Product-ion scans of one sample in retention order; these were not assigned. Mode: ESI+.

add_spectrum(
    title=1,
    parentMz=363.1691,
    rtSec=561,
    peak_mz=[81.068,107.085,147.079,171.078,191.068,192.070,205.091,229.084,230.093,231.100,242.093,243.110,247.094,248.099,255.102,257.116,260.104,271.125,287.126,313.153,331.157,332.146],
    I=[13,27,17,14,37,13,27,39,20,13,18,12,100,37,31,18,18,23,17,12,41,14]
)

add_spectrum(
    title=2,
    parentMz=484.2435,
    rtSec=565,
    peak_mz=[161.098,187.073,189.092,257.187,267.176,271.174,285.187,286.183,289.178,295.168,313.180,314.182,331.191],
    I=[13,6,5,9,20,4,23,6,6,9,100,26,17]
)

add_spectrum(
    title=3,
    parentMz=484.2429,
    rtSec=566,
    peak_mz=[161.096,189.088,257.192,267.174,268.180,271.160,285.183,286.188,289.184,295.166,313.179,314.182,331.190,332.192],
    I=[17,9,6,22,5,5,21,5,7,15,100,22,14,4]
)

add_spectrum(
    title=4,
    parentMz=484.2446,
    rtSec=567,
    peak_mz=[161.097,189.090,229.120,267.171,268.185,271.164,285.185,286.188,289.177,295.169,313.178,314.181,331.188],
    I=[15,10,4,21,5,5,24,5,8,10,100,20,15]
)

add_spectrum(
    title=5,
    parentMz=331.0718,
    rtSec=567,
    peak_mz=[69.069,159.086,173.096,174.100,189.055,191.068,202.104,204.072,213.089,217.086,218.084,219.065,227.133,231.099,232.084,245.120,255.108,270.052,315.051,315.161,316.047,329.204],
    I=[27,18,50,27,57,39,19,22,25,51,32,45,24,19,19,26,27,18,89,100,37,18]
)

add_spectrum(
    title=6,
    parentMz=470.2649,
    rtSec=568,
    peak_mz=[71.048,127.112,128.117,161.096,162.095,173.097,174.105,175.111,191.102,213.120,215.140,271.204,299.201,300.204,315.188,317.211,318.222],
    I=[12,100,11,12,5,20,4,33,6,6,4,5,21,5,4,18,8]
)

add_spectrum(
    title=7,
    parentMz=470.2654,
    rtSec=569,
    peak_mz=[71.048,127.112,128.114,161.096,173.096,175.111,215.144,271.204,299.200,300.204,317.209,318.215],
    I=[10,100,10,8,18,26,5,5,20,5,16,4]
)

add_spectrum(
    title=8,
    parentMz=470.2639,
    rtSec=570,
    peak_mz=[71.049,127.111,128.116,161.097,173.095,174.100,175.112,191.107,215.145,271.201,299.201,300.202,315.201,317.210],
    I=[12,100,6,11,26,5,30,5,5,5,17,6,5,15]
)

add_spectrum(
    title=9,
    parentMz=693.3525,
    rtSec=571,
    peak_mz=[311.160,329.174,330.178],
    I=[10,100,21]
)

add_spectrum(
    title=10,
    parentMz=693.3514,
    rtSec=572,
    peak_mz=[311.163,329.173,330.177],
    I=[11,100,20]
)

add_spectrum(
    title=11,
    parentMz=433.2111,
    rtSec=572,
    peak_mz=[71.048,127.113,161.097,173.095,174.099,187.112,189.091,191.107,201.127,213.126,227.140,229.121,255.143,269.188,287.199,297.182,298.182,315.196,316.198,317.208,333.203,334.211],
    I=[16,39,35,99,15,19,54,52,22,13,13,44,9,23,13,52,12,100,20,9,43,9]
)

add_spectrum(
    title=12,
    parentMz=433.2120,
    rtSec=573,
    peak_mz=[71.050,127.111,161.096,173.096,174.100,187.073,187.112,189.091,191.108,201.128,217.121,229.121,245.152,255.136,269.188,287.197,297.184,298.184,315.195,316.199,317.200,333.210],
    I=[15,36,41,79,17,17,13,63,48,24,11,46,11,15,24,10,53,9,100,22,9,31]
)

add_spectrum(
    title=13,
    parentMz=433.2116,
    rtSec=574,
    peak_mz=[71.050,127.110,161.098,173.096,187.076,187.112,189.090,191.107,201.127,213.126,215.145,227.141,229.122,255.136,269.189,287.203,297.184,298.186,315.196,316.200,333.203,334.210],
    I=[14,21,42,95,15,17,62,50,27,15,11,17,65,18,27,13,59,11,100,28,42,16]
)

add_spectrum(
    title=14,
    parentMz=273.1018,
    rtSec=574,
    peak_mz=[131.089,141.067,144.057,145.067,159.079,160.086,161.089,171.043,171.076,173.099,183.114,184.090,185.092,186.093,199.112,200.116,201.129,203.070,227.105,228.106,245.120,255.108],
    I=[11,8,10,7,81,9,9,7,7,10,17,10,16,10,29,12,37,30,100,20,30,12]
)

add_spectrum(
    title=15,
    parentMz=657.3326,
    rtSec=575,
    peak_mz=[95.085,191.069,203.073,205.083,219.061,229.091,230.089,245.082,246.082,255.098,273.111,274.116,311.163,329.173,330.176,621.322,622.330,639.334,640.326,657.340],
    I=[4,7,5,5,10,12,5,15,5,10,80,15,17,100,19,10,6,28,13,5]
)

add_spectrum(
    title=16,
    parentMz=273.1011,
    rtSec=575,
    peak_mz=[131.084,143.080,144.059,145.064,147.075,151.031,157.064,159.080,160.087,173.097,183.115,184.085,185.061,185.093,189.051,199.114,201.127,203.069,227.107,228.110,245.116,255.104],
    I=[18,8,7,18,6,7,8,54,8,12,7,7,10,15,8,32,27,16,100,15,25,18]
)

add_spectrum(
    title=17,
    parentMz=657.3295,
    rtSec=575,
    peak_mz=[191.068,203.068,205.084,217.081,219.064,229.086,245.081,255.100,273.111,274.115,311.168,329.172,330.179,621.320,622.320,639.333,640.337,657.331],
    I=[8,14,6,6,8,17,15,6,80,10,14,100,23,12,6,28,16,4]
)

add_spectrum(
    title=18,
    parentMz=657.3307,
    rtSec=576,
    peak_mz=[191.067,203.074,219.065,229.087,230.086,245.081,255.105,273.111,274.114,311.164,329.174,330.176,603.310,621.324,622.316,639.324,640.331,657.338],
    I=[11,8,12,17,4,20,6,91,13,15,100,20,5,14,8,22,12,7]
)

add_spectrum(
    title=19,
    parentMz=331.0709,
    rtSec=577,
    peak_mz=[69.069,107.086,159.080,173.096,189.055,191.036,191.069,203.069,211.111,217.085,219.065,231.101,245.116,255.102,270.051,273.112,298.047,299.050,311.163,316.057,317.061,329.174],
    I=[15,11,11,13,16,11,33,22,9,29,11,18,18,16,30,12,63,11,16,100,15,18]
)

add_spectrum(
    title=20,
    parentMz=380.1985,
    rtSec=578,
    peak_mz=[127.131,213.112,271.092,283.172,285.111,327.158,328.159,345.170,346.176],
    I=[4,6,7,10,7,100,22,27,5]
)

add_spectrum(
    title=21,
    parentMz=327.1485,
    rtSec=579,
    peak_mz=[69.070,107.085,121.100,147.081,159.081,173.096,175.074,189.055,191.035,191.070,203.070,211.112,213.088,217.086,219.065,227.104,231.099,245.115,255.100,269.117,273.111,311.163],
    I=[31,27,15,15,22,43,17,53,39,100,66,28,24,71,32,15,45,27,48,15,22,65]
)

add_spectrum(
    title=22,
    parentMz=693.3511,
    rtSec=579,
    peak_mz=[311.163,329.174,330.178],
    I=[11,100,20]
)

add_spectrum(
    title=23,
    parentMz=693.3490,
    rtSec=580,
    peak_mz=[311.163,329.174,330.178],
    I=[11,100,18]
)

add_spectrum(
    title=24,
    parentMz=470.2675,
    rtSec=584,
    peak_mz=[71.048,97.102,127.112,128.119,158.084,161.097,173.095,175.112,176.120,191.107,201.130,215.142,271.197,272.202,299.199,300.201,300.250,301.203,317.206,318.213,336.204],
    I=[15,11,100,5,5,19,39,45,6,6,10,9,12,8,33,6,4,6,24,12,6]
)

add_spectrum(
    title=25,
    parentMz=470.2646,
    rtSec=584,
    peak_mz=[71.049,127.113,128.113,161.096,173.094,174.099,175.111,176.110,187.109,191.098,213.129,215.141,271.206,299.199,300.210,317.212,318.214],
    I=[14,100,10,16,22,4,29,4,4,5,4,9,9,21,5,20,7]
)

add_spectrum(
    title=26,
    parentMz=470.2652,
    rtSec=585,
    peak_mz=[71.048,127.112,128.116,161.095,173.097,175.112,176.114,271.205,299.199,300.205,317.208,318.215],
    I=[14,100,8,13,24,41,7,8,17,4,18,6]
)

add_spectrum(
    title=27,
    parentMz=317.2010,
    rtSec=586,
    peak_mz=[71.049,97.100,121.069,127.113,135.082,147.083,158.073,159.082,160.088,161.096,162.097,168.004,171.076,173.097,175.111,176.110,185.095,187.112,189.128,201.131,213.129,215.150],
    I=[21,14,11,15,11,12,9,16,11,69,14,11,9,55,100,21,14,11,10,12,14,12]
)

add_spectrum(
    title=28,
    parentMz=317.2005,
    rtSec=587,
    peak_mz=[71.048,97.100,121.062,127.110,135.079,145.096,147.077,149.096,159.080,161.096,162.099,172.089,173.094,174.102,175.113,176.111,185.121,187.110,189.109,201.128,213.125,215.138],
    I=[28,15,17,14,10,15,20,11,13,68,17,9,69,12,100,14,14,16,14,20,17,17]
)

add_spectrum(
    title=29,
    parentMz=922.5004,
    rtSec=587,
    peak_mz=[317.212,318.213,435.236,436.248,453.252,470.274,471.281,523.686],
    I=[56,18,30,5,5,100,42,5]
)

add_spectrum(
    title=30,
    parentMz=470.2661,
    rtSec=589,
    peak_mz=[71.049,97.101,127.112,128.116,161.095,173.095,174.102,175.111,176.115,215.142,269.189,271.205,297.183,299.199,300.203,315.198,316.195,317.211,318.212],
    I=[10,5,100,13,15,36,5,39,6,8,5,12,5,22,6,14,6,19,8]
)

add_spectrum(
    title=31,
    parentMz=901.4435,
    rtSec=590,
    peak_mz=[269.190,297.185,315.194,316.197,317.212,433.227],
    I=[8,5,100,26,17,9]
)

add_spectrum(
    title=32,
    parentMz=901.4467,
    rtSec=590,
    peak_mz=[269.190,297.182,315.194,316.201,317.211,433.223],
    I=[8,4,100,16,12,9]
)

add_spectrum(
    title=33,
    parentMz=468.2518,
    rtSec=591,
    peak_mz=[71.048,127.112,128.115,161.095,173.098,175.113,187.110,189.089,191.107,199.110,227.139,269.189,270.186,271.208,287.199,288.196,297.182,298.190,299.200,315.197,316.197,317.208],
    I=[20,100,10,13,25,31,7,13,13,7,9,21,8,6,14,7,20,8,18,71,26,20]
)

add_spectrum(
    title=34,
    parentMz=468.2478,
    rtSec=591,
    peak_mz=[71.049,109.101,127.112,161.096,173.096,175.111,189.090,191.108,192.116,213.131,225.126,227.143,269.190,271.209,287.205,297.183,298.188,299.201,315.194,316.195,317.214],
    I=[13,4,100,18,28,23,20,15,5,5,5,5,22,9,13,20,7,12,82,25,13]
)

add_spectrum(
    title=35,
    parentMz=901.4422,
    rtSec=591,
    peak_mz=[269.189,297.183,315.195,316.195,317.209,433.222,434.226],
    I=[10,6,100,24,11,10,5]
)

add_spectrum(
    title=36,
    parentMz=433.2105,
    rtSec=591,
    peak_mz=[71.050,127.112,128.114,159.078,161.097,173.095,187.109,187.186,189.091,190.097,191.105,199.111,213.129,225.132,227.142,269.193,287.208,288.201,297.180,298.191,315.193,316.194],
    I=[33,100,16,8,27,39,9,7,50,11,12,9,11,12,9,18,8,9,28,8,93,23]
)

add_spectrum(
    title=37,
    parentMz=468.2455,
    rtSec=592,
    peak_mz=[71.051,97.101,127.111,128.114,161.098,173.094,175.113,187.109,189.089,191.105,201.116,227.141,269.187,270.184,271.214,287.199,297.191,298.185,299.203,315.196,316.202,317.208],
    I=[23,8,100,12,15,26,21,10,15,14,6,8,27,7,6,13,33,9,17,91,23,12]
)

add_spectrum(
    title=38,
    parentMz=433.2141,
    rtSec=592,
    peak_mz=[71.048,127.111,128.111,128.149,161.095,173.095,174.098,175.120,185.095,189.092,190.091,191.101,199.128,201.120,213.120,225.127,269.191,287.206,297.191,298.184,315.195,316.205],
    I=[42,92,6,9,24,31,8,7,9,50,6,19,8,13,6,6,21,8,33,8,100,17]
)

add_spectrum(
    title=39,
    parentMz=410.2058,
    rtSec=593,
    peak_mz=[85.067,161.093,175.109,191.108,201.098,215.109,215.142,227.141,229.162,239.144,239.220,245.148,257.153,258.153,275.163],
    I=[9,9,5,8,5,6,6,6,6,8,5,5,100,17,11]
)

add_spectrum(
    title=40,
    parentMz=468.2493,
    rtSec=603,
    peak_mz=[71.046,125.096,127.114,161.097,173.100,175.110,185.101,189.092,191.107,227.140,269.191,270.192,279.176,287.197,288.207,297.182,298.183,299.184,315.083,315.196,316.196,333.211],
    I=[8,7,60,14,22,6,7,28,15,12,44,10,6,13,7,28,7,7,6,100,26,6]
)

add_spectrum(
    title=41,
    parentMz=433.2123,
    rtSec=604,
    peak_mz=[69.068,71.048,109.102,127.111,161.095,162.098,173.094,185.097,187.079,187.105,189.091,199.110,201.136,225.127,229.159,241.120,269.188,270.195,287.199,297.188,315.195,316.204],
    I=[10,40,13,100,41,9,76,13,11,16,78,16,10,13,15,9,41,11,15,57,91,16]
)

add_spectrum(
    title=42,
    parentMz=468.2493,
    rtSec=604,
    peak_mz=[71.049,95.086,127.112,128.114,161.099,173.099,175.117,187.109,189.091,191.110,199.109,201.125,213.127,227.144,229.159,269.192,270.195,287.199,297.181,298.191,315.195,316.197],
    I=[12,5,76,11,10,19,8,5,21,11,6,5,8,5,5,24,8,24,29,9,100,24]
)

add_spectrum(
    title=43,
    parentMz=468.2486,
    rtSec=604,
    peak_mz=[71.048,97.101,109.102,127.111,128.115,161.096,161.128,173.096,185.099,187.108,189.090,190.092,191.105,199.115,227.139,269.191,287.201,288.200,297.189,298.187,315.195,316.193],
    I=[16,5,6,60,7,14,5,22,4,5,19,8,16,6,12,30,18,6,23,7,100,26]
)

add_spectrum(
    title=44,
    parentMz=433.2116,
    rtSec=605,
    peak_mz=[71.048,109.101,127.112,128.114,161.097,173.096,185.095,187.074,187.108,189.090,191.106,199.114,201.126,241.121,241.150,255.139,269.192,287.198,297.182,298.188,315.193,316.196],
    I=[30,10,100,9,23,33,7,19,11,59,12,9,7,7,7,7,24,8,47,8,69,8]
)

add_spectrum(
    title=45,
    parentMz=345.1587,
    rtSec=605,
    peak_mz=[69.069,81.070,147.081,159.080,173.058,173.095,175.072,185.061,189.055,191.070,203.069,215.141,217.086,219.065,221.081,225.126,227.103,231.063,241.119,243.102,269.117,327.161],
    I=[25,42,34,100,21,25,24,25,27,82,91,22,32,25,24,26,61,34,20,38,40,22]
)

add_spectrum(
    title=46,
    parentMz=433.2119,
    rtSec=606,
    peak_mz=[71.049,109.101,127.111,128.115,159.087,161.097,173.096,174.096,187.075,189.090,190.096,191.106,199.110,201.128,227.142,269.188,270.192,287.199,297.184,298.191,315.196,316.196],
    I=[21,11,100,8,9,25,31,8,15,70,9,12,10,7,9,21,8,9,40,7,61,14]
)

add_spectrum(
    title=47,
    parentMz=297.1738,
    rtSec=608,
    peak_mz=[69.068,171.079,185.098,199.104,208.081,211.112,213.125,214.131,226.147,226.180,227.142,235.122,237.120,237.166,238.123,241.119,250.136,254.132,255.142,269.196,270.184,279.174],
    I=[18,19,29,49,21,32,84,24,24,25,100,25,25,23,21,17,23,33,69,82,22,24]
)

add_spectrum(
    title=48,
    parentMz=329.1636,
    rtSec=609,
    peak_mz=[69.070,147.079,159.082,173.094,175.080,189.052,191.069,199.071,201.083,203.065,211.111,213.088,217.083,219.068,231.101,255.102,270.048,273.115,298.043,311.163,316.056,317.065],
    I=[11,6,9,11,8,11,26,5,6,9,6,5,18,6,9,9,6,8,8,7,100,14]
)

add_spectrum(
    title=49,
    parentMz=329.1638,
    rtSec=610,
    peak_mz=[69.070,107.084,147.079,159.085,173.095,175.074,189.053,191.034,191.068,199.071,203.069,211.112,217.087,219.067,231.102,255.097,269.121,273.105,298.050,311.162,316.057,317.061],
    I=[11,8,8,10,14,16,11,8,34,8,23,9,22,12,14,12,7,8,7,13,100,14]
)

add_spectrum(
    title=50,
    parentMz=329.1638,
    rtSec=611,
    peak_mz=[69.070,109.101,147.081,159.079,173.095,175.074,189.056,191.036,191.069,201.125,203.070,211.112,217.087,219.064,227.108,231.096,245.118,255.101,273.114,287.160,311.161,316.058],
    I=[19,11,12,20,23,12,28,20,51,12,27,15,29,20,12,28,16,30,15,11,33,100]
)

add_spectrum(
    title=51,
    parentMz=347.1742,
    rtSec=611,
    peak_mz=[147.079,159.079,160.084,171.079,173.092,175.071,185.060,187.072,189.056,191.071,199.112,201.089,201.114,203.069,204.075,227.106,241.121,269.117,285.181,329.173,330.174,330.194],
    I=[10,36,13,12,15,14,10,14,18,18,11,11,13,32,10,22,18,16,15,100,14,13]
)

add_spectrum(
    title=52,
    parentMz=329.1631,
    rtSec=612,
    peak_mz=[69.069,107.085,159.080,173.096,175.078,187.075,189.053,191.035,191.070,203.072,211.111,213.094,217.085,219.065,231.101,245.115,255.101,269.117,273.111,287.160,311.163,316.055],
    I=[45,32,25,35,18,16,34,31,91,47,33,16,66,33,63,25,38,19,19,16,64,100]
)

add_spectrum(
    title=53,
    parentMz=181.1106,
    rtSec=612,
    peak_mz=[67.052,69.068,77.039,79.054,91.053,92.058,93.070,95.084,105.070,107.048,107.084,108.087,111.043,119.085,121.065,121.100,130.077,135.117,139.076,145.104,163.114,164.112],
    I=[18,16,13,24,39,13,69,33,26,10,100,14,9,18,15,59,9,60,16,9,20,12]
)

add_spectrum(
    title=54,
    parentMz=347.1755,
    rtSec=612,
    peak_mz=[159.082,161.095,173.094,175.074,187.077,189.053,191.069,199.115,201.084,201.128,203.072,204.074,225.130,227.110,231.110,255.111,259.128,269.113,311.157,327.153,329.173,330.180],
    I=[44,16,16,19,18,18,49,18,15,29,39,17,23,24,15,17,16,27,18,21,100,18]
)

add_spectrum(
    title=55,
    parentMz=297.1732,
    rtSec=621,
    peak_mz=[147.048,171.081,181.107,183.079,187.084,199.120,201.125,208.077,211.111,213.126,225.125,227.140,237.126,237.218,241.124,254.129,255.138,256.141,269.191,270.191,279.170,282.153],
    I=[10,12,10,11,10,11,13,9,10,62,14,31,13,10,19,30,46,15,100,17,18,12]
)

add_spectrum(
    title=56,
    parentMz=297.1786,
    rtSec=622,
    peak_mz=[131.118,163.113,174.065,185.102,201.122,209.107,211.109,213.088,213.125,214.137,224.112,225.128,227.144,236.111,237.121,241.122,254.132,255.136,269.189,269.266,270.199],
    I=[13,13,10,20,11,9,12,14,45,16,13,12,38,9,9,13,26,74,100,11,17]
)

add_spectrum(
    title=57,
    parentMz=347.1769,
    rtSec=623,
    peak_mz=[69.070,147.079,159.081,173.098,175.075,185.098,187.074,187.118,191.072,201.090,201.122,203.068,215.112,215.136,225.128,229.119,257.189,258.188,269.121,285.184,329.173,330.177],
    I=[11,9,22,10,15,9,12,11,11,16,50,26,9,11,11,17,24,10,12,28,100,22]
)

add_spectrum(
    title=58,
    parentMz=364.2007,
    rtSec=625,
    peak_mz=[109.099,173.102,175.077,181.118,187.077,187.105,191.067,201.088,201.125,202.134,213.127,229.120,241.125,243.164,257.187,285.183,286.182,311.164,329.173,330.178,347.185,348.194],
    I=[7,8,12,7,8,14,11,15,22,6,10,15,9,7,23,18,8,12,100,15,73,12]
)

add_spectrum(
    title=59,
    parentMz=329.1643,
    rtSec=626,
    peak_mz=[69.070,107.085,147.080,159.080,173.096,175.074,187.077,187.114,189.055,191.031,191.071,199.072,201.125,203.070,211.109,212.116,215.109,217.085,231.102,255.102,311.161,316.057],
    I=[27,20,40,66,62,68,27,40,38,24,44,21,100,41,21,20,23,35,28,39,39,74]
)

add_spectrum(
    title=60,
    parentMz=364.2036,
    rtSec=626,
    peak_mz=[109.102,173.091,187.109,191.072,191.101,201.093,201.126,211.113,215.108,215.166,217.082,229.117,243.137,257.193,258.189,259.126,285.184,311.162,329.174,330.177,347.182,348.188],
    I=[9,9,22,15,7,14,21,7,9,11,8,27,7,21,7,12,16,11,100,24,81,18]
)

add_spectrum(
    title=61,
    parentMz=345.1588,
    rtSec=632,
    peak_mz=[159.079,175.078,187.073,191.067,201.086,203.071,211.114,215.109,223.113,225.091,227.110,239.097,241.118,255.174,257.151,263.141,265.156,281.145,283.166,327.161,328.159,329.176],
    I=[23,33,15,15,16,16,20,15,18,20,17,14,16,15,15,15,18,15,19,100,22,17]
)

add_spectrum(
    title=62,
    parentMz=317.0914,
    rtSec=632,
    peak_mz=[147.043,182.023,197.043,198.048],
    I=[13,8,100,15]
)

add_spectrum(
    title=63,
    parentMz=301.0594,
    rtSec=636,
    peak_mz=[105.071,119.088,145.074,158.112,165.072,168.025,183.125,197.135,199.147,218.083,243.228,258.046,286.054,287.050],
    I=[17,20,16,17,16,18,19,33,100,18,16,26,60,22]
)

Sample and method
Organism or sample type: Eremophila glabra
Mass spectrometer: micrOTOF-Q II
Sample: material: leaf extract; phylogenetic clade: h14; setting: eremean
Project: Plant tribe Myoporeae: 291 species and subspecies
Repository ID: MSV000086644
